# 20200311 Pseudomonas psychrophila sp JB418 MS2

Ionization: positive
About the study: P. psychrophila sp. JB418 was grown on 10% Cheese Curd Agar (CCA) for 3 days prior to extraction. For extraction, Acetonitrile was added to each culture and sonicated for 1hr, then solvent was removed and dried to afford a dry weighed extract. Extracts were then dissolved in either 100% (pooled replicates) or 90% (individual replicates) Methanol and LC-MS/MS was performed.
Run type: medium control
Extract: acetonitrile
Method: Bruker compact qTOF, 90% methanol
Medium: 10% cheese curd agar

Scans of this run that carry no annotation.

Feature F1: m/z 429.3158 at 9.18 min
| m/z | rel. int. |
|---|---|
| 155.8650 | 3 |
| 168.8595 | 3 |
| 180.8923 | 4 |
| 186.9007 | 3 |
| 190.9774 | 3 |
| 198.0571 | 3 |
| 207.9799 | 3 |
| 216.7917 | 3 |
| 220.1041 | 3 |
| 243.8887 | 3 |
| 245.1414 | 4 |
| 261.1232 | 3 |
| 271.0677 | 3 |
| 282.1180 | 3 |
| 284.1415 | 3 |
| 291.1010 | 3 |
| 294.2938 | 3 |
| 295.2036 | 3 |
| 309.1862 | 3 |
| 309.2832 | 3 |
| 311.2919 | 13 |
| 312.2911 | 4 |
| 325.7851 | 4 |
| 332.0790 | 3 |
| 340.7263 | 3 |
| 371.1937 | 5 |
| 389.2225 | 3 |
| 429.3157 | 100 |

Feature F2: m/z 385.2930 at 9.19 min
| m/z | rel. int. |
|---|---|
| 148.1090 | 8 |
| 159.9926 | 17 |
| 163.9558 | 8 |
| 168.0123 | 10 |
| 172.8916 | 10 |
| 173.0269 | 11 |
| 176.9694 | 10 |
| 186.0184 | 11 |
| 193.0195 | 9 |
| 196.0121 | 8 |
| 199.9120 | 9 |
| 205.9007 | 8 |
| 214.9920 | 9 |
| 219.9863 | 8 |
| 233.2153 | 8 |
| 252.8498 | 10 |
| 253.1364 | 11 |
| 254.8918 | 8 |
| 255.9082 | 9 |
| 275.0302 | 8 |
| 310.3055 | 8 |
| 316.2153 | 10 |
| 324.3001 | 9 |
| 324.3362 | 13 |
| 332.9313 | 8 |
| 344.1469 | 13 |
| 367.2827 | 9 |
| 385.2891 | 100 |

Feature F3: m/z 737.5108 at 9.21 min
| m/z | rel. int. |
|---|---|
| 177.1174 | 6 |
| 200.8666 | 6 |
| 205.0379 | 7 |
| 259.0360 | 6 |
| 269.9514 | 7 |
| 294.7651 | 8 |
| 302.0010 | 7 |
| 334.7230 | 8 |
| 351.7101 | 7 |
| 384.6927 | 6 |
| 387.1624 | 8 |
| 394.1417 | 7 |
| 405.6844 | 7 |
| 439.7516 | 6 |
| 463.2048 | 8 |
| 470.6952 | 8 |
| 488.9999 | 8 |
| 499.5284 | 9 |
| 511.3894 | 7 |
| 514.7235 | 7 |
| 543.6009 | 6 |
| 553.7523 | 8 |
| 560.2667 | 6 |
| 561.7923 | 6 |
| 626.7125 | 9 |
| 641.8331 | 8 |
| 732.3482 | 7 |
| 737.5040 | 100 |

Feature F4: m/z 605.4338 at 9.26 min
| m/z | rel. int. |
|---|---|
| 152.9729 | 76 |
| 161.8400 | 97 |
| 161.9074 | 78 |
| 162.0954 | 79 |
| 195.0637 | 91 |
| 203.8681 | 78 |
| 207.1044 | 74 |
| 274.7999 | 81 |
| 277.8957 | 76 |
| 287.8471 | 95 |
| 294.7726 | 74 |
| 302.9746 | 74 |
| 346.1255 | 74 |
| 346.7145 | 97 |
| 358.9926 | 79 |
| 381.7387 | 76 |
| 394.9716 | 91 |
| 399.2120 | 83 |
| 403.9491 | 86 |
| 411.9572 | 100 |
| 429.7794 | 100 |
| 436.9985 | 79 |
| 453.3004 | 76 |
| 460.2070 | 79 |
| 463.3550 | 81 |
| 488.7451 | 85 |
| 496.9417 | 78 |
| 575.9896 | 81 |

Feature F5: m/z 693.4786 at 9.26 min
| m/z | rel. int. |
|---|---|
| 162.8771 | 10 |
| 165.0841 | 8 |
| 174.8961 | 8 |
| 182.0311 | 7 |
| 200.9315 | 8 |
| 233.1497 | 7 |
| 238.8274 | 8 |
| 277.1031 | 7 |
| 283.0791 | 8 |
| 349.2293 | 9 |
| 350.8267 | 10 |
| 356.8180 | 8 |
| 358.8564 | 8 |
| 362.2280 | 11 |
| 382.8012 | 8 |
| 409.0637 | 8 |
| 413.8336 | 10 |
| 433.3027 | 9 |
| 448.7735 | 8 |
| 452.1487 | 9 |
| 461.4905 | 8 |
| 466.8801 | 8 |
| 494.3877 | 7 |
| 518.8723 | 9 |
| 530.9005 | 10 |
| 536.1725 | 8 |
| 609.4128 | 9 |
| 693.4849 | 100 |

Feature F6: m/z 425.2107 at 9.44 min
| m/z | rel. int. |
|---|---|
| 144.8887 | 10 |
| 157.9861 | 11 |
| 158.9987 | 12 |
| 170.0607 | 12 |
| 177.9883 | 12 |
| 185.0840 | 12 |
| 188.9403 | 10 |
| 198.0469 | 14 |
| 208.0533 | 11 |
| 241.9162 | 13 |
| 253.0683 | 16 |
| 281.1371 | 62 |
| 282.1408 | 11 |
| 306.9219 | 11 |
| 309.1284 | 14 |
| 309.1556 | 11 |
| 310.1422 | 15 |
| 311.1430 | 14 |
| 317.7475 | 12 |
| 317.8453 | 12 |
| 324.3513 | 13 |
| 327.1376 | 33 |
| 365.1966 | 100 |
| 365.2449 | 19 |
| 366.2274 | 13 |
| 369.1421 | 17 |
| 396.2300 | 11 |
| 419.1724 | 14 |

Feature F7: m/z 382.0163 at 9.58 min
| m/z | rel. int. |
|---|---|
| 144.9483 | 31 |
| 146.9473 | 5 |
| 162.9556 | 6 |
| 164.9740 | 5 |
| 168.0053 | 5 |
| 172.1138 | 18 |
| 173.1277 | 6 |
| 178.9358 | 100 |
| 178.9697 | 8 |
| 180.9333 | 45 |
| 182.0396 | 6 |
| 188.0022 | 6 |
| 196.9492 | 22 |
| 198.9433 | 7 |
| 207.0098 | 6 |
| 210.9125 | 7 |
| 219.0189 | 6 |
| 229.0353 | 11 |
| 231.0231 | 6 |
| 251.0931 | 5 |
| 260.0111 | 6 |
| 262.0479 | 7 |
| 272.0908 | 7 |
| 279.0408 | 5 |
| 317.0564 | 7 |
| 332.1863 | 5 |
| 351.0345 | 8 |
| 382.0146 | 11 |

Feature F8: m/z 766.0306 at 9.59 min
| m/z | rel. int. |
|---|---|
| 152.9663 | 6 |
| 163.9643 | 5 |
| 165.9666 | 4 |
| 172.1168 | 13 |
| 173.1109 | 5 |
| 173.9641 | 6 |
| 174.0247 | 6 |
| 176.9604 | 4 |
| 178.9336 | 6 |
| 191.9744 | 5 |
| 193.0264 | 6 |
| 203.9957 | 6 |
| 205.0096 | 5 |
| 224.9157 | 5 |
| 373.1955 | 4 |
| 382.0182 | 100 |
| 383.0165 | 12 |
| 384.0080 | 43 |
| 385.0207 | 17 |
| 386.0026 | 11 |
| 387.0076 | 4 |
| 466.1216 | 66 |
| 467.1062 | 15 |
| 467.1522 | 4 |
| 468.1108 | 45 |
| 469.1068 | 11 |
| 470.0996 | 15 |
| 470.1400 | 7 |

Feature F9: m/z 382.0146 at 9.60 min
| m/z | rel. int. |
|---|---|
| 144.9508 | 34 |
| 146.9469 | 14 |
| 152.0689 | 6 |
| 160.9964 | 7 |
| 162.9557 | 6 |
| 172.1177 | 7 |
| 173.9673 | 8 |
| 173.9870 | 7 |
| 178.9358 | 100 |
| 180.0422 | 7 |
| 180.9306 | 31 |
| 180.9546 | 8 |
| 187.0415 | 6 |
| 196.9568 | 16 |
| 198.9501 | 16 |
| 201.9134 | 8 |
| 204.8946 | 7 |
| 205.0020 | 6 |
| 205.1062 | 6 |
| 221.0191 | 8 |
| 231.0340 | 7 |
| 231.8705 | 6 |
| 232.9850 | 7 |
| 247.0427 | 11 |
| 257.0359 | 10 |
| 281.0046 | 6 |
| 344.1447 | 7 |
| 382.0125 | 12 |

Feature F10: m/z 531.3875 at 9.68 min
| m/z | rel. int. |
|---|---|
| 162.0163 | 7 |
| 173.0168 | 7 |
| 173.8655 | 7 |
| 186.0630 | 6 |
| 191.1113 | 11 |
| 230.9395 | 9 |
| 233.1848 | 7 |
| 239.0244 | 8 |
| 239.8828 | 8 |
| 244.8294 | 6 |
| 271.8001 | 8 |
| 278.8930 | 6 |
| 282.8451 | 7 |
| 283.8813 | 9 |
| 343.6877 | 7 |
| 360.8976 | 8 |
| 364.2369 | 9 |
| 372.8399 | 6 |
| 372.8821 | 6 |
| 373.1859 | 6 |
| 399.2753 | 8 |
| 403.0156 | 9 |
| 429.8522 | 9 |
| 447.1257 | 8 |
| 452.3756 | 10 |
| 458.0746 | 7 |
| 525.3884 | 7 |
| 531.3866 | 100 |

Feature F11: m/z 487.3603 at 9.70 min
| m/z | rel. int. |
|---|---|
| 152.9957 | 5 |
| 165.0879 | 3 |
| 167.1401 | 3 |
| 171.0161 | 3 |
| 187.0588 | 3 |
| 194.9309 | 3 |
| 207.9858 | 4 |
| 210.0103 | 5 |
| 215.7981 | 4 |
| 217.8619 | 3 |
| 219.2089 | 3 |
| 243.2469 | 3 |
| 244.0819 | 4 |
| 244.8916 | 4 |
| 272.0469 | 4 |
| 277.1193 | 4 |
| 278.9248 | 3 |
| 283.1183 | 3 |
| 301.9272 | 3 |
| 325.9878 | 3 |
| 335.1588 | 3 |
| 336.7537 | 3 |
| 344.9727 | 4 |
| 346.7686 | 4 |
| 353.9464 | 3 |
| 386.8244 | 4 |
| 405.4112 | 4 |
| 487.3620 | 100 |

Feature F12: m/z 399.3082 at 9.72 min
| m/z | rel. int. |
|---|---|
| 156.0093 | 5 |
| 159.0053 | 9 |
| 159.0745 | 4 |
| 179.0875 | 4 |
| 197.0058 | 5 |
| 205.1326 | 7 |
| 206.9014 | 5 |
| 209.9838 | 5 |
| 217.1049 | 6 |
| 226.9957 | 6 |
| 230.2631 | 8 |
| 231.0117 | 6 |
| 231.1310 | 5 |
| 233.0594 | 4 |
| 236.1679 | 5 |
| 271.9059 | 6 |
| 283.2626 | 6 |
| 284.2623 | 5 |
| 295.1725 | 6 |
| 296.3322 | 5 |
| 311.2959 | 9 |
| 336.3560 | 5 |
| 337.8757 | 6 |
| 341.1263 | 6 |
| 341.2709 | 5 |
| 345.2184 | 7 |
| 356.1772 | 5 |
| 399.3094 | 100 |

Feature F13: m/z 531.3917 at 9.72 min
| m/z | rel. int. |
|---|---|
| 156.1074 | 8 |
| 180.8459 | 8 |
| 182.0441 | 6 |
| 186.9885 | 6 |
| 188.0084 | 10 |
| 190.1277 | 6 |
| 198.0091 | 8 |
| 209.1360 | 6 |
| 210.9583 | 6 |
| 232.0621 | 6 |
| 261.1032 | 5 |
| 272.9331 | 5 |
| 277.2228 | 14 |
| 291.9665 | 7 |
| 309.1383 | 6 |
| 310.7283 | 6 |
| 317.2238 | 6 |
| 329.1452 | 9 |
| 334.0756 | 5 |
| 341.0457 | 7 |
| 349.6639 | 5 |
| 355.7269 | 5 |
| 367.2528 | 6 |
| 406.8119 | 7 |
| 483.2840 | 7 |
| 495.1910 | 6 |
| 529.4039 | 6 |
| 531.3870 | 100 |

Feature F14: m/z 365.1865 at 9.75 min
| m/z | rel. int. |
|---|---|
| 145.0146 | 22 |
| 150.9951 | 22 |
| 151.0205 | 33 |
| 157.0137 | 24 |
| 165.0362 | 47 |
| 167.0433 | 21 |
| 169.0284 | 25 |
| 170.9944 | 28 |
| 173.0064 | 19 |
| 174.9892 | 70 |
| 179.0513 | 46 |
| 184.9844 | 49 |
| 189.0036 | 33 |
| 197.0621 | 21 |
| 233.1010 | 20 |
| 277.1089 | 19 |
| 279.1010 | 53 |
| 280.0948 | 20 |
| 281.1235 | 69 |
| 282.1248 | 25 |
| 283.1390 | 36 |
| 297.1148 | 48 |
| 299.1291 | 100 |
| 300.1523 | 30 |
| 301.1432 | 48 |
| 313.1426 | 23 |
| 319.1562 | 24 |
| 333.1728 | 21 |

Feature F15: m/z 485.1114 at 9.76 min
| m/z | rel. int. |
|---|---|
| 157.9910 | 20 |
| 159.8703 | 18 |
| 170.8726 | 19 |
| 171.0914 | 22 |
| 172.8741 | 23 |
| 174.8786 | 22 |
| 176.0760 | 31 |
| 189.8722 | 33 |
| 198.0404 | 23 |
| 200.8605 | 18 |
| 209.0544 | 23 |
| 234.8112 | 19 |
| 238.2264 | 19 |
| 240.9470 | 21 |
| 261.1418 | 20 |
| 261.8766 | 23 |
| 283.0982 | 25 |
| 303.0523 | 22 |
| 312.1250 | 19 |
| 328.0000 | 20 |
| 332.0041 | 20 |
| 346.9780 | 37 |
| 358.1109 | 23 |
| 389.0982 | 26 |
| 416.2369 | 20 |
| 459.0845 | 27 |
| 478.2080 | 19 |
| 485.1141 | 100 |

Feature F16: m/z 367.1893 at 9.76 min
| m/z | rel. int. |
|---|---|
| 145.0166 | 32 |
| 147.0128 | 28 |
| 158.9982 | 28 |
| 159.0264 | 34 |
| 162.9935 | 27 |
| 165.0388 | 71 |
| 173.0149 | 32 |
| 174.9883 | 70 |
| 179.0473 | 31 |
| 183.0073 | 50 |
| 184.9865 | 54 |
| 185.0139 | 29 |
| 186.9928 | 32 |
| 189.0069 | 100 |
| 191.0056 | 31 |
| 199.0011 | 39 |
| 215.0426 | 34 |
| 257.0766 | 28 |
| 259.1029 | 30 |
| 279.1031 | 60 |
| 281.1214 | 64 |
| 283.1400 | 68 |
| 284.1367 | 30 |
| 299.1332 | 82 |
| 300.1506 | 42 |
| 301.1540 | 49 |
| 313.1522 | 37 |
| 333.1732 | 35 |

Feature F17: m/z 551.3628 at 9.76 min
| m/z | rel. int. |
|---|---|
| 146.0020 | 18 |
| 146.9897 | 29 |
| 151.9989 | 34 |
| 155.9911 | 59 |
| 159.9839 | 35 |
| 165.0045 | 23 |
| 170.0021 | 100 |
| 173.9999 | 42 |
| 184.0161 | 69 |
| 187.0055 | 34 |
| 188.0177 | 52 |
| 194.0949 | 18 |
| 198.0354 | 40 |
| 201.9902 | 18 |
| 202.0296 | 37 |
| 212.0502 | 35 |
| 216.0462 | 31 |
| 224.1202 | 23 |
| 240.0791 | 32 |
| 282.1219 | 59 |
| 283.1335 | 63 |
| 284.1396 | 37 |
| 299.1247 | 22 |
| 301.1478 | 69 |
| 319.1579 | 34 |
| 333.1684 | 27 |
| 383.1982 | 27 |
| 551.3557 | 19 |

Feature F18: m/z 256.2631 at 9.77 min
| m/z | rel. int. |
|---|---|
| 144.9897 | 7 |
| 145.1124 | 13 |
| 145.8745 | 7 |
| 145.9720 | 7 |
| 146.0019 | 8 |
| 147.0213 | 9 |
| 160.9145 | 7 |
| 161.9962 | 11 |
| 172.0106 | 10 |
| 172.1699 | 10 |
| 173.1681 | 8 |
| 173.8659 | 9 |
| 173.8943 | 6 |
| 183.1211 | 12 |
| 185.8681 | 9 |
| 188.0292 | 7 |
| 188.9273 | 7 |
| 192.8744 | 10 |
| 196.1615 | 12 |
| 203.0319 | 8 |
| 207.8848 | 8 |
| 215.0023 | 10 |
| 222.9270 | 8 |
| 240.9694 | 7 |
| 244.0109 | 8 |
| 245.0186 | 10 |
| 248.9826 | 8 |
| 256.2599 | 100 |

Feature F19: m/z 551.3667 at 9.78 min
| m/z | rel. int. |
|---|---|
| 144.9651 | 21 |
| 151.9778 | 14 |
| 154.9560 | 14 |
| 156.0322 | 14 |
| 159.9874 | 19 |
| 167.9957 | 16 |
| 169.9981 | 66 |
| 170.0299 | 23 |
| 171.0056 | 31 |
| 173.9963 | 52 |
| 184.0238 | 57 |
| 188.0116 | 40 |
| 189.0177 | 14 |
| 202.0302 | 37 |
| 208.0858 | 16 |
| 212.0681 | 16 |
| 226.0597 | 15 |
| 227.0764 | 15 |
| 240.0760 | 18 |
| 254.0998 | 16 |
| 280.1147 | 26 |
| 281.1289 | 25 |
| 284.1477 | 16 |
| 299.1602 | 19 |
| 301.1482 | 100 |
| 301.1948 | 19 |
| 319.1620 | 41 |
| 474.5263 | 14 |

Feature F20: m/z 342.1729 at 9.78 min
| m/z | rel. int. |
|---|---|
| 150.9474 | 9 |
| 150.9717 | 11 |
| 151.9788 | 9 |
| 155.9988 | 11 |
| 171.1004 | 8 |
| 172.9993 | 13 |
| 173.9942 | 8 |
| 178.8601 | 8 |
| 179.8928 | 15 |
| 180.0601 | 9 |
| 184.0880 | 13 |
| 185.0565 | 12 |
| 187.9744 | 10 |
| 202.1033 | 8 |
| 203.9297 | 9 |
| 211.2349 | 8 |
| 212.9866 | 10 |
| 219.0270 | 9 |
| 231.8685 | 10 |
| 236.0562 | 10 |
| 244.8822 | 10 |
| 258.1696 | 10 |
| 271.1975 | 9 |
| 281.0414 | 9 |
| 283.1860 | 9 |
| 325.8542 | 9 |
| 340.3597 | 10 |
| 340.3967 | 100 |

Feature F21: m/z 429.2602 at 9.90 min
| m/z | rel. int. |
|---|---|
| 146.9732 | 11 |
| 167.0756 | 10 |
| 167.0991 | 10 |
| 167.1143 | 10 |
| 176.9698 | 9 |
| 178.1806 | 11 |
| 187.0525 | 11 |
| 189.0346 | 14 |
| 203.2114 | 10 |
| 210.0019 | 10 |
| 238.2614 | 9 |
| 248.9054 | 11 |
| 253.1618 | 10 |
| 286.7827 | 9 |
| 292.8828 | 10 |
| 301.1464 | 20 |
| 311.2929 | 100 |
| 312.3055 | 21 |
| 317.1409 | 13 |
| 346.1529 | 28 |
| 348.1543 | 19 |
| 348.2139 | 10 |
| 365.1733 | 13 |
| 365.2065 | 13 |
| 378.1782 | 10 |
| 379.1998 | 10 |
| 384.1697 | 11 |
| 429.2580 | 25 |

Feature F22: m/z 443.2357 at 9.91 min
| m/z | rel. int. |
|---|---|
| 145.9676 | 9 |
| 155.9844 | 9 |
| 163.9811 | 7 |
| 173.9928 | 8 |
| 178.9965 | 7 |
| 184.0196 | 6 |
| 185.9983 | 15 |
| 191.9729 | 20 |
| 205.9823 | 10 |
| 222.0195 | 8 |
| 223.9990 | 7 |
| 234.0191 | 14 |
| 254.1029 | 20 |
| 257.2205 | 8 |
| 260.0115 | 6 |
| 262.0152 | 67 |
| 263.0305 | 8 |
| 276.0358 | 6 |
| 294.0362 | 8 |
| 328.1309 | 7 |
| 342.1699 | 6 |
| 346.1437 | 9 |
| 360.2056 | 9 |
| 374.1401 | 64 |
| 406.1730 | 9 |
| 441.2194 | 11 |
| 441.2552 | 10 |
| 443.2393 | 100 |

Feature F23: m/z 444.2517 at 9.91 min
| m/z | rel. int. |
|---|---|
| 145.9651 | 36 |
| 156.9570 | 17 |
| 159.9854 | 18 |
| 163.9782 | 16 |
| 170.0039 | 15 |
| 173.9943 | 17 |
| 178.0029 | 14 |
| 185.9958 | 21 |
| 187.9722 | 13 |
| 188.0137 | 18 |
| 191.9744 | 100 |
| 192.0045 | 11 |
| 198.0331 | 22 |
| 202.0306 | 11 |
| 204.0116 | 30 |
| 205.9858 | 12 |
| 209.9824 | 19 |
| 210.0608 | 12 |
| 212.0485 | 15 |
| 216.0138 | 16 |
| 218.0297 | 18 |
| 224.0014 | 24 |
| 226.0623 | 15 |
| 254.1038 | 25 |
| 301.1591 | 13 |
| 331.1090 | 41 |
| 332.1222 | 15 |
| 341.1790 | 12 |

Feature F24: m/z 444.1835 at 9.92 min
| m/z | rel. int. |
|---|---|
| 145.9613 | 26 |
| 145.9851 | 18 |
| 160.9788 | 21 |
| 161.9656 | 23 |
| 170.0119 | 23 |
| 173.9971 | 38 |
| 179.9607 | 19 |
| 185.9975 | 40 |
| 187.9763 | 43 |
| 188.0157 | 19 |
| 189.0248 | 19 |
| 191.9700 | 100 |
| 191.9954 | 30 |
| 198.0284 | 30 |
| 204.0073 | 62 |
| 205.9856 | 22 |
| 212.0477 | 37 |
| 216.0226 | 36 |
| 222.0255 | 42 |
| 223.9924 | 43 |
| 226.0662 | 18 |
| 226.1050 | 19 |
| 236.0334 | 24 |
| 244.0005 | 19 |
| 252.0278 | 17 |
| 252.0882 | 17 |
| 317.7979 | 19 |
| 331.1166 | 28 |

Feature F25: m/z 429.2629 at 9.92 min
| m/z | rel. int. |
|---|---|
| 168.1140 | 20 |
| 170.9998 | 19 |
| 182.9057 | 22 |
| 189.0224 | 37 |
| 194.9698 | 23 |
| 196.9208 | 20 |
| 203.1257 | 41 |
| 211.0480 | 32 |
| 215.0334 | 20 |
| 231.0019 | 19 |
| 256.0502 | 20 |
| 263.8432 | 25 |
| 268.1549 | 23 |
| 269.2044 | 21 |
| 301.1426 | 38 |
| 302.8672 | 23 |
| 311.2991 | 100 |
| 311.3319 | 30 |
| 312.3200 | 29 |
| 315.1139 | 21 |
| 317.1369 | 25 |
| 334.8433 | 21 |
| 344.8653 | 20 |
| 346.1852 | 21 |
| 347.8379 | 20 |
| 364.1695 | 25 |
| 370.2340 | 30 |
| 427.3336 | 19 |

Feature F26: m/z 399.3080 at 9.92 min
| m/z | rel. int. |
|---|---|
| 145.0865 | 9 |
| 145.9969 | 9 |
| 156.9821 | 17 |
| 173.0169 | 10 |
| 174.1279 | 10 |
| 180.8824 | 13 |
| 192.0273 | 11 |
| 195.0105 | 10 |
| 197.9204 | 15 |
| 200.0278 | 9 |
| 200.1234 | 13 |
| 203.8167 | 9 |
| 205.0135 | 12 |
| 227.8348 | 10 |
| 252.1008 | 10 |
| 260.0643 | 10 |
| 267.1284 | 10 |
| 269.1230 | 11 |
| 270.7871 | 11 |
| 283.2589 | 20 |
| 295.1163 | 11 |
| 297.7760 | 9 |
| 328.1796 | 10 |
| 343.0297 | 12 |
| 343.1200 | 10 |
| 343.3549 | 11 |
| 351.0230 | 11 |
| 399.3112 | 100 |

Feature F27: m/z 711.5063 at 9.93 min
| m/z | rel. int. |
|---|---|
| 145.0166 | 6 |
| 149.0361 | 6 |
| 184.0121 | 6 |
| 187.0086 | 6 |
| 234.9930 | 6 |
| 254.1060 | 6 |
| 255.0219 | 6 |
| 256.2755 | 9 |
| 296.0764 | 5 |
| 298.2590 | 6 |
| 359.2710 | 7 |
| 361.6992 | 6 |
| 367.2501 | 100 |
| 368.2381 | 11 |
| 368.2845 | 8 |
| 368.3194 | 6 |
| 380.9011 | 7 |
| 385.2664 | 6 |
| 406.2102 | 8 |
| 416.8744 | 6 |
| 463.4634 | 6 |
| 479.7577 | 6 |
| 515.2250 | 6 |
| 569.7301 | 6 |
| 577.8503 | 6 |
| 581.3002 | 7 |
| 625.8511 | 6 |
| 650.4345 | 6 |

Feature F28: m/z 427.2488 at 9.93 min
| m/z | rel. int. |
|---|---|
| 149.0280 | 20 |
| 149.1303 | 25 |
| 150.0306 | 24 |
| 167.1050 | 71 |
| 171.0015 | 20 |
| 174.0022 | 17 |
| 185.0221 | 20 |
| 189.0154 | 100 |
| 189.0464 | 17 |
| 192.0524 | 17 |
| 198.0383 | 17 |
| 211.9079 | 19 |
| 232.9181 | 24 |
| 252.9347 | 18 |
| 279.1670 | 20 |
| 293.7881 | 20 |
| 301.1459 | 65 |
| 311.2926 | 89 |
| 315.1250 | 55 |
| 317.2049 | 18 |
| 325.3521 | 17 |
| 339.9868 | 24 |
| 346.1678 | 29 |
| 348.1456 | 17 |
| 366.1563 | 17 |
| 384.1757 | 23 |
| 394.3008 | 20 |
| 406.1485 | 17 |

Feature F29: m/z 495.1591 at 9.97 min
| m/z | rel. int. |
|---|---|
| 149.0216 | 8 |
| 152.0264 | 7 |
| 169.0235 | 7 |
| 171.0110 | 6 |
| 171.9661 | 6 |
| 194.0034 | 6 |
| 194.9245 | 5 |
| 199.0408 | 10 |
| 207.0020 | 5 |
| 216.0535 | 12 |
| 217.0248 | 5 |
| 217.0545 | 17 |
| 227.0758 | 5 |
| 237.0097 | 7 |
| 238.9483 | 5 |
| 274.7974 | 5 |
| 301.0700 | 5 |
| 309.1515 | 5 |
| 315.1067 | 5 |
| 315.1329 | 5 |
| 318.7974 | 7 |
| 321.0921 | 5 |
| 333.2841 | 5 |
| 334.1557 | 5 |
| 347.0574 | 9 |
| 427.2370 | 5 |
| 428.2444 | 7 |
| 493.3119 | 100 |

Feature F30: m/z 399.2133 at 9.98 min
| m/z | rel. int. |
|---|---|
| 157.0996 | 10 |
| 158.1048 | 15 |
| 158.9960 | 14 |
| 163.1043 | 11 |
| 164.0027 | 9 |
| 172.8824 | 12 |
| 178.9934 | 11 |
| 184.0040 | 16 |
| 190.9968 | 9 |
| 191.0203 | 14 |
| 231.0182 | 18 |
| 242.0882 | 12 |
| 247.0608 | 11 |
| 247.9815 | 12 |
| 255.0714 | 15 |
| 281.2874 | 13 |
| 283.2645 | 9 |
| 284.9532 | 12 |
| 287.0861 | 100 |
| 288.0928 | 28 |
| 289.0970 | 10 |
| 295.8370 | 12 |
| 311.3053 | 17 |
| 312.2231 | 13 |
| 315.1946 | 13 |
| 316.2219 | 10 |
| 325.8706 | 12 |
| 336.1447 | 10 |

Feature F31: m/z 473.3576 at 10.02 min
| m/z | rel. int. |
|---|---|
| 149.0260 | 92 |
| 151.0713 | 52 |
| 161.0887 | 59 |
| 162.0957 | 56 |
| 164.9714 | 76 |
| 170.9976 | 53 |
| 172.1140 | 100 |
| 194.1045 | 52 |
| 197.1130 | 53 |
| 207.9303 | 50 |
| 209.8885 | 55 |
| 227.0561 | 54 |
| 228.1819 | 49 |
| 246.8050 | 53 |
| 251.0426 | 64 |
| 284.8016 | 54 |
| 296.1593 | 66 |
| 298.9734 | 54 |
| 300.9618 | 56 |
| 307.1088 | 88 |
| 315.0268 | 50 |
| 316.2279 | 54 |
| 320.8998 | 51 |
| 325.8044 | 53 |
| 327.1833 | 53 |
| 329.1832 | 59 |
| 361.2004 | 83 |
| 417.0753 | 50 |

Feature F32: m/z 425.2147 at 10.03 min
| m/z | rel. int. |
|---|---|
| 145.9929 | 7 |
| 149.0243 | 20 |
| 150.0233 | 6 |
| 157.9863 | 10 |
| 158.0138 | 8 |
| 158.9630 | 9 |
| 167.1051 | 99 |
| 169.0263 | 7 |
| 171.0058 | 30 |
| 176.0184 | 9 |
| 182.0273 | 7 |
| 184.0061 | 13 |
| 186.0213 | 9 |
| 189.0162 | 59 |
| 190.0158 | 11 |
| 198.0176 | 7 |
| 200.0544 | 8 |
| 210.0508 | 9 |
| 212.0445 | 6 |
| 240.9113 | 6 |
| 256.0946 | 9 |
| 301.1423 | 44 |
| 315.1249 | 100 |
| 316.1143 | 10 |
| 316.1521 | 13 |
| 336.1897 | 13 |
| 352.1988 | 10 |
| 354.2113 | 17 |

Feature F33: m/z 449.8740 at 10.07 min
| m/z | rel. int. |
|---|---|
| 145.9916 | 6 |
| 160.9968 | 4 |
| 161.0632 | 6 |
| 163.0039 | 3 |
| 169.0106 | 4 |
| 170.0322 | 5 |
| 173.0127 | 3 |
| 182.0240 | 8 |
| 194.0416 | 3 |
| 208.9697 | 3 |
| 277.9812 | 4 |
| 282.2736 | 4 |
| 301.7903 | 4 |
| 308.2346 | 5 |
| 308.7363 | 22 |
| 309.2355 | 100 |
| 309.7401 | 27 |
| 310.2465 | 15 |
| 310.7465 | 5 |
| 318.3623 | 3 |
| 325.2543 | 13 |
| 334.1877 | 5 |
| 336.1877 | 6 |
| 339.2110 | 14 |
| 354.2181 | 7 |
| 355.2275 | 5 |
| 387.0556 | 3 |
| 425.6821 | 4 |

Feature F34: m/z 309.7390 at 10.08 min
| m/z | rel. int. |
|---|---|
| 144.9921 | 8 |
| 146.0736 | 6 |
| 147.0409 | 6 |
| 147.0662 | 8 |
| 149.0222 | 6 |
| 149.9804 | 7 |
| 159.9735 | 8 |
| 161.0967 | 100 |
| 162.0941 | 6 |
| 163.0516 | 7 |
| 166.0513 | 7 |
| 168.0880 | 7 |
| 170.0224 | 6 |
| 170.1562 | 11 |
| 172.0093 | 8 |
| 177.0530 | 11 |
| 178.9833 | 6 |
| 184.2069 | 6 |
| 195.0921 | 8 |
| 203.0185 | 8 |
| 204.0849 | 10 |
| 235.0014 | 6 |
| 236.0701 | 11 |
| 247.1320 | 6 |
| 259.2042 | 7 |
| 268.9214 | 10 |
| 292.1396 | 6 |
| 308.2389 | 8 |

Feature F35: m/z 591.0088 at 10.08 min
| m/z | rel. int. |
|---|---|
| 145.9960 | 7 |
| 155.0136 | 5 |
| 155.9821 | 4 |
| 156.0049 | 5 |
| 158.9989 | 4 |
| 161.0565 | 8 |
| 170.0121 | 5 |
| 172.0053 | 4 |
| 184.0230 | 5 |
| 198.0160 | 4 |
| 247.2416 | 4 |
| 282.2780 | 6 |
| 304.2538 | 8 |
| 308.2335 | 12 |
| 308.7388 | 21 |
| 308.7637 | 12 |
| 309.2368 | 100 |
| 309.7397 | 37 |
| 310.2428 | 10 |
| 325.2516 | 22 |
| 325.7556 | 9 |
| 333.1817 | 6 |
| 338.1991 | 10 |
| 339.2046 | 12 |
| 340.2120 | 5 |
| 449.8694 | 15 |
| 450.3713 | 8 |
| 513.2582 | 5 |

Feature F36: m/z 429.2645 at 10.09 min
| m/z | rel. int. |
|---|---|
| 152.9802 | 29 |
| 154.9995 | 59 |
| 161.0631 | 28 |
| 167.1055 | 100 |
| 168.1046 | 29 |
| 168.9931 | 27 |
| 169.0159 | 33 |
| 169.1240 | 41 |
| 170.9999 | 31 |
| 172.0036 | 29 |
| 173.0167 | 30 |
| 174.0084 | 28 |
| 181.0169 | 47 |
| 184.0224 | 28 |
| 185.9963 | 29 |
| 186.0263 | 42 |
| 186.9827 | 25 |
| 189.0211 | 96 |
| 190.0205 | 34 |
| 218.0513 | 33 |
| 282.1318 | 33 |
| 301.1474 | 47 |
| 311.2936 | 68 |
| 315.1215 | 100 |
| 317.1337 | 34 |
| 317.1526 | 31 |
| 334.7075 | 35 |
| 427.2424 | 74 |

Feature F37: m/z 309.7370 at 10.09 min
| m/z | rel. int. |
|---|---|
| 146.0753 | 11 |
| 149.0152 | 9 |
| 149.9989 | 11 |
| 151.0040 | 12 |
| 156.0714 | 10 |
| 157.0085 | 12 |
| 161.0967 | 100 |
| 162.1008 | 24 |
| 164.8729 | 11 |
| 165.9362 | 11 |
| 168.0090 | 11 |
| 178.0499 | 10 |
| 179.0508 | 14 |
| 179.9661 | 10 |
| 203.1149 | 12 |
| 204.1125 | 13 |
| 207.0904 | 13 |
| 207.1420 | 12 |
| 226.0608 | 10 |
| 240.8888 | 10 |
| 249.9507 | 10 |
| 255.0766 | 10 |
| 268.2681 | 11 |
| 270.2783 | 14 |
| 281.1165 | 15 |
| 290.9069 | 12 |
| 292.8888 | 10 |
| 308.2208 | 17 |

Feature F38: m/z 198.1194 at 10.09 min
| m/z | rel. int. |
|---|---|
| 146.9690 | 13 |
| 147.9911 | 11 |
| 148.9883 | 13 |
| 149.9749 | 9 |
| 150.9648 | 9 |
| 151.0599 | 9 |
| 153.9636 | 22 |
| 154.9753 | 7 |
| 155.9723 | 7 |
| 156.9654 | 16 |
| 157.0825 | 8 |
| 157.9537 | 7 |
| 158.0077 | 45 |
| 158.9629 | 100 |
| 160.9730 | 8 |
| 163.0055 | 12 |
| 163.9708 | 7 |
| 165.0056 | 11 |
| 168.0618 | 6 |
| 169.9526 | 11 |
| 170.0145 | 8 |
| 171.9299 | 10 |
| 172.9728 | 30 |
| 173.9827 | 8 |
| 176.9668 | 15 |
| 177.9582 | 17 |
| 186.0254 | 9 |
| 190.9863 | 15 |

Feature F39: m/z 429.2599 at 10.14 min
| m/z | rel. int. |
|---|---|
| 145.9694 | 45 |
| 160.0004 | 36 |
| 167.1035 | 88 |
| 167.9805 | 41 |
| 169.1234 | 36 |
| 169.9870 | 33 |
| 172.0044 | 41 |
| 185.9938 | 25 |
| 186.0204 | 41 |
| 189.0185 | 55 |
| 192.0262 | 28 |
| 196.0189 | 25 |
| 265.9438 | 28 |
| 296.0119 | 40 |
| 299.1514 | 35 |
| 301.1288 | 30 |
| 308.9541 | 26 |
| 310.3060 | 29 |
| 311.2922 | 100 |
| 312.2813 | 39 |
| 315.1075 | 30 |
| 315.1313 | 33 |
| 317.1383 | 74 |
| 317.1612 | 78 |
| 317.1963 | 30 |
| 318.1397 | 47 |
| 332.1660 | 24 |
| 427.2531 | 62 |

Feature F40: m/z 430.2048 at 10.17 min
| m/z | rel. int. |
|---|---|
| 145.9632 | 43 |
| 146.0035 | 30 |
| 146.9738 | 53 |
| 147.0085 | 28 |
| 158.9043 | 28 |
| 159.9810 | 31 |
| 167.0564 | 29 |
| 169.9565 | 30 |
| 173.9995 | 46 |
| 176.0074 | 33 |
| 187.1569 | 27 |
| 188.0083 | 30 |
| 189.0120 | 42 |
| 190.9834 | 27 |
| 191.9964 | 29 |
| 192.9784 | 37 |
| 196.0021 | 40 |
| 201.0450 | 40 |
| 240.0733 | 30 |
| 240.9225 | 30 |
| 254.0914 | 36 |
| 265.0851 | 28 |
| 310.1821 | 29 |
| 311.1650 | 39 |
| 311.2954 | 100 |
| 316.2345 | 34 |
| 340.2165 | 28 |
| 428.2421 | 31 |

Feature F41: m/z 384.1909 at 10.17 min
| m/z | rel. int. |
|---|---|
| 154.0003 | 46 |
| 156.0005 | 91 |
| 159.0463 | 46 |
| 160.0309 | 51 |
| 163.0025 | 65 |
| 168.0142 | 40 |
| 170.0108 | 51 |
| 170.0227 | 56 |
| 172.0076 | 100 |
| 177.0028 | 48 |
| 178.0184 | 59 |
| 178.9470 | 40 |
| 180.9339 | 42 |
| 185.1419 | 39 |
| 186.0264 | 53 |
| 188.0385 | 52 |
| 189.9937 | 43 |
| 208.0496 | 52 |
| 262.1630 | 43 |
| 266.1203 | 43 |
| 313.2188 | 62 |
| 326.2547 | 43 |
| 328.1920 | 69 |
| 334.1731 | 43 |
| 336.2406 | 40 |
| 352.1788 | 65 |
| 354.2081 | 52 |
| 358.8171 | 48 |

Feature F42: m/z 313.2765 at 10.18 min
| m/z | rel. int. |
|---|---|
| 147.1146 | 4 |
| 149.0568 | 4 |
| 156.0798 | 4 |
| 161.0969 | 72 |
| 162.1024 | 8 |
| 165.1522 | 4 |
| 167.1383 | 4 |
| 172.1637 | 4 |
| 172.8645 | 4 |
| 173.1481 | 5 |
| 183.8701 | 5 |
| 184.0228 | 4 |
| 186.1779 | 4 |
| 192.9116 | 6 |
| 197.0274 | 4 |
| 197.9595 | 4 |
| 205.0961 | 6 |
| 222.9108 | 4 |
| 232.0732 | 6 |
| 249.9002 | 4 |
| 252.8771 | 4 |
| 256.3016 | 4 |
| 268.9529 | 4 |
| 270.2816 | 100 |
| 271.2841 | 23 |
| 284.2099 | 5 |
| 285.0155 | 4 |
| 299.0682 | 4 |

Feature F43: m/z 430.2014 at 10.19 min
| m/z | rel. int. |
|---|---|
| 145.0174 | 27 |
| 145.9663 | 78 |
| 146.0926 | 23 |
| 146.9789 | 42 |
| 148.9874 | 21 |
| 155.0094 | 22 |
| 155.0516 | 32 |
| 159.9965 | 25 |
| 167.0011 | 23 |
| 168.0085 | 28 |
| 174.0012 | 26 |
| 186.0484 | 41 |
| 188.0201 | 23 |
| 189.0149 | 36 |
| 191.9770 | 44 |
| 197.0458 | 23 |
| 199.0340 | 29 |
| 226.0624 | 28 |
| 247.0957 | 29 |
| 268.1171 | 25 |
| 269.0005 | 26 |
| 282.9233 | 22 |
| 283.0912 | 22 |
| 301.1426 | 38 |
| 311.2997 | 100 |
| 312.2829 | 30 |
| 317.1358 | 22 |
| 330.1684 | 21 |

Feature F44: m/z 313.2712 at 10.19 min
| m/z | rel. int. |
|---|---|
| 145.9899 | 5 |
| 146.0759 | 6 |
| 155.9753 | 6 |
| 158.9343 | 5 |
| 161.0964 | 100 |
| 161.1375 | 8 |
| 162.0994 | 14 |
| 163.1064 | 7 |
| 163.1521 | 9 |
| 171.0956 | 5 |
| 176.9288 | 6 |
| 177.0496 | 7 |
| 180.9942 | 6 |
| 187.1268 | 6 |
| 192.1903 | 5 |
| 204.0248 | 5 |
| 204.1984 | 6 |
| 213.8621 | 7 |
| 228.8584 | 10 |
| 230.9054 | 7 |
| 249.8542 | 5 |
| 260.2223 | 6 |
| 270.1072 | 5 |
| 270.2782 | 100 |
| 271.2874 | 23 |
| 283.9066 | 5 |
| 289.0819 | 5 |
| 292.0445 | 5 |

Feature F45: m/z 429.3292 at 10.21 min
| m/z | rel. int. |
|---|---|
| 145.9774 | 19 |
| 151.9742 | 15 |
| 156.9913 | 15 |
| 167.1039 | 68 |
| 168.1068 | 22 |
| 169.0190 | 28 |
| 170.0281 | 14 |
| 171.0055 | 23 |
| 173.0126 | 17 |
| 174.0172 | 35 |
| 185.0228 | 25 |
| 186.0160 | 18 |
| 187.0334 | 19 |
| 189.0169 | 83 |
| 200.0207 | 17 |
| 204.0581 | 17 |
| 211.0879 | 14 |
| 240.0856 | 16 |
| 255.1260 | 15 |
| 301.1393 | 73 |
| 303.8050 | 13 |
| 311.2947 | 100 |
| 312.3328 | 15 |
| 315.0763 | 15 |
| 315.1225 | 40 |
| 317.1379 | 35 |
| 318.1392 | 23 |
| 427.2609 | 24 |

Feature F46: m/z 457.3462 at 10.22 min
| m/z | rel. int. |
|---|---|
| 147.1167 | 6 |
| 155.0070 | 7 |
| 156.0092 | 6 |
| 159.9825 | 7 |
| 168.8734 | 9 |
| 173.0908 | 6 |
| 175.0320 | 6 |
| 175.9955 | 6 |
| 187.1111 | 7 |
| 197.1239 | 7 |
| 198.0375 | 8 |
| 198.0869 | 7 |
| 200.0693 | 8 |
| 214.0548 | 6 |
| 256.1122 | 6 |
| 285.0909 | 6 |
| 319.0645 | 6 |
| 319.9437 | 7 |
| 330.1602 | 7 |
| 333.8366 | 6 |
| 336.8469 | 7 |
| 342.7907 | 6 |
| 348.8090 | 6 |
| 353.7056 | 6 |
| 403.0710 | 7 |
| 405.1994 | 8 |
| 407.7513 | 6 |
| 457.3493 | 100 |

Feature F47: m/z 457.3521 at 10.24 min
| m/z | rel. int. |
|---|---|
| 146.9796 | 4 |
| 155.9880 | 4 |
| 164.9458 | 4 |
| 166.9941 | 5 |
| 175.1403 | 4 |
| 183.0459 | 4 |
| 184.1255 | 4 |
| 188.9329 | 6 |
| 200.1401 | 5 |
| 206.8379 | 4 |
| 219.9902 | 4 |
| 226.0517 | 3 |
| 235.0013 | 5 |
| 239.8618 | 4 |
| 243.0533 | 4 |
| 246.9566 | 5 |
| 262.1433 | 3 |
| 263.0553 | 5 |
| 277.0960 | 4 |
| 293.1335 | 4 |
| 307.9676 | 5 |
| 310.7915 | 4 |
| 320.2720 | 5 |
| 332.2449 | 3 |
| 335.2003 | 4 |
| 369.2946 | 4 |
| 439.1593 | 4 |
| 457.3532 | 100 |

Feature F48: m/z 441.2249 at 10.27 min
| m/z | rel. int. |
|---|---|
| 146.9977 | 16 |
| 147.0949 | 14 |
| 149.0111 | 13 |
| 161.9871 | 11 |
| 163.0929 | 13 |
| 178.0138 | 13 |
| 181.0894 | 35 |
| 186.8829 | 11 |
| 188.0953 | 11 |
| 189.0181 | 24 |
| 190.0523 | 12 |
| 198.0399 | 11 |
| 211.1028 | 11 |
| 214.9080 | 11 |
| 240.0831 | 14 |
| 244.9439 | 14 |
| 254.1211 | 13 |
| 255.1000 | 11 |
| 271.0855 | 12 |
| 301.1294 | 19 |
| 301.1749 | 11 |
| 310.1776 | 14 |
| 329.0930 | 100 |
| 330.0946 | 27 |
| 331.1035 | 13 |
| 331.2012 | 12 |
| 341.0223 | 13 |
| 441.2307 | 16 |

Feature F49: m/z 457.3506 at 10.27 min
| m/z | rel. int. |
|---|---|
| 149.0202 | 3 |
| 151.9364 | 3 |
| 152.9759 | 3 |
| 156.9547 | 3 |
| 159.9882 | 4 |
| 166.9207 | 3 |
| 171.0921 | 3 |
| 173.0135 | 3 |
| 178.0560 | 3 |
| 207.1010 | 3 |
| 211.0282 | 3 |
| 215.0178 | 4 |
| 217.9451 | 3 |
| 242.8143 | 4 |
| 260.8027 | 3 |
| 267.9006 | 3 |
| 268.0325 | 3 |
| 269.1819 | 4 |
| 269.8427 | 5 |
| 270.2797 | 4 |
| 275.0997 | 3 |
| 283.2602 | 3 |
| 290.9753 | 3 |
| 301.0355 | 3 |
| 329.8983 | 4 |
| 330.2232 | 5 |
| 436.1041 | 3 |
| 457.3510 | 100 |

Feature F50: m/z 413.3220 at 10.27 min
| m/z | rel. int. |
|---|---|
| 150.9772 | 7 |
| 157.0014 | 7 |
| 157.0937 | 8 |
| 160.0029 | 7 |
| 172.1172 | 7 |
| 175.0174 | 7 |
| 183.0216 | 8 |
| 186.0197 | 6 |
| 192.0725 | 7 |
| 198.0429 | 10 |
| 199.0259 | 7 |
| 205.0353 | 9 |
| 214.9794 | 7 |
| 227.1180 | 8 |
| 238.1027 | 6 |
| 268.7578 | 7 |
| 284.1610 | 7 |
| 311.2996 | 7 |
| 335.2195 | 7 |
| 353.2195 | 12 |
| 355.2615 | 9 |
| 367.4196 | 7 |
| 371.2152 | 7 |
| 372.1789 | 11 |
| 374.1706 | 6 |
| 385.2402 | 7 |
| 396.4129 | 7 |
| 413.3253 | 100 |

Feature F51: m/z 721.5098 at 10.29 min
| m/z | rel. int. |
|---|---|
| 151.9992 | 11 |
| 152.9962 | 12 |
| 290.2033 | 8 |
| 299.9399 | 8 |
| 301.0550 | 8 |
| 301.1429 | 16 |
| 301.1780 | 15 |
| 315.1278 | 8 |
| 318.2445 | 47 |
| 318.2791 | 12 |
| 319.1419 | 9 |
| 319.2362 | 11 |
| 321.0345 | 11 |
| 330.1715 | 9 |
| 337.1755 | 14 |
| 341.9746 | 8 |
| 377.0630 | 11 |
| 400.0833 | 10 |
| 405.2708 | 10 |
| 407.0013 | 9 |
| 427.2466 | 51 |
| 428.2441 | 27 |
| 441.2164 | 13 |
| 441.6765 | 9 |
| 460.7823 | 11 |
| 512.0057 | 8 |
| 659.2830 | 9 |
| 721.5156 | 100 |
